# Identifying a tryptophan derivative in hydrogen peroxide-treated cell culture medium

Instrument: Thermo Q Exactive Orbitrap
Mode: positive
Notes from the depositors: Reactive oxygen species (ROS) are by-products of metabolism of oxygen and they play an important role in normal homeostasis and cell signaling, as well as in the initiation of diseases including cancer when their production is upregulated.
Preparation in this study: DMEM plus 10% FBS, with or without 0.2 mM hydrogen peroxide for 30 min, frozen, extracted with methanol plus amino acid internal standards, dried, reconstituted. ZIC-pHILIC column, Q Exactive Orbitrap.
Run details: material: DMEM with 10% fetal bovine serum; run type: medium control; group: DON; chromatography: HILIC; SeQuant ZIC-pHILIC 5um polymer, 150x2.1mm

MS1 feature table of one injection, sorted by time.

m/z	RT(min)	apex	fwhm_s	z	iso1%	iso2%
100.5303	9.11	4.7e4	23	-	-	-
115.7251	9.11	4.6e4	18	-	-	-
69.8130	9.11	4.0e4	15	-	-	-
115.4048	9.11	3.9e4	22	-	-	-
327.1572	9.14	2.6e5	20	1	17	-
232.1300	9.14	1.4e5	11	-	-	-
231.1331	9.14	1.3e5	13	-	-	-
123.0886	9.14	1.2e5	20	-	-	-
904.7861	9.14	6.3e4	21	-	-	-
353.4307	9.14	6.0e4	36	-	-	-
104.0742	9.14	5.9e4	10	-	-	-
166.0638	9.14	5.4e4	33	-	-	-
121.7146	9.14	4.1e4	10	-	-	-
133.1051	9.14	4.0e4	21	-	-	-
95.0244	9.16	3.5e5	39	-	-	-
333.1708	9.16	3.2e5	21	1	16	-
250.0500	9.16	2.5e5	43	-	-	-
226.1060	9.16	7.8e4	11	-	-	-
70.0552	9.16	7.5e4	15	-	-	-
189.1227	9.16	7.3e4	27	-	-	-
200.0610	9.16	7.2e4	14	-	-	-
121.0573	9.16	6.6e4	8	-	-	-
242.1506	9.16	4.0e4	14	-	-	-
182.0368	9.18	2.8e5	8	-	-	-
194.1535	9.18	6.3e4	43	-	-	-
128.5776	9.18	5.0e4	12	-	-	-
157.0786	9.18	4.5e4	26	-	-	-
164.9809	9.18	4.5e4	33	-	-	-
133.8422	9.18	4.0e4	25	-	-	-
157.0966	9.20	1.2e5	18	-	-	-
157.0795	9.20	5.1e4	27	-	-	-
213.1952	9.20	4.9e4	24	-	-	-
136.0616	9.20	4.5e4	14	-	-	-
125.0709	9.22	6.1e4	45	-	-	-
297.1436	9.22	4.4e4	8	-	-	-
117.0901	9.25	3.6e5	6	-	-	-
130.1589	9.25	9.0e4	21	-	-	-
194.0837	9.25	8.9e4	10	-	-	-
174.1596	9.27	3.5e5	13	1	10	-
203.2224	9.27	2.3e5	23	-	-	-
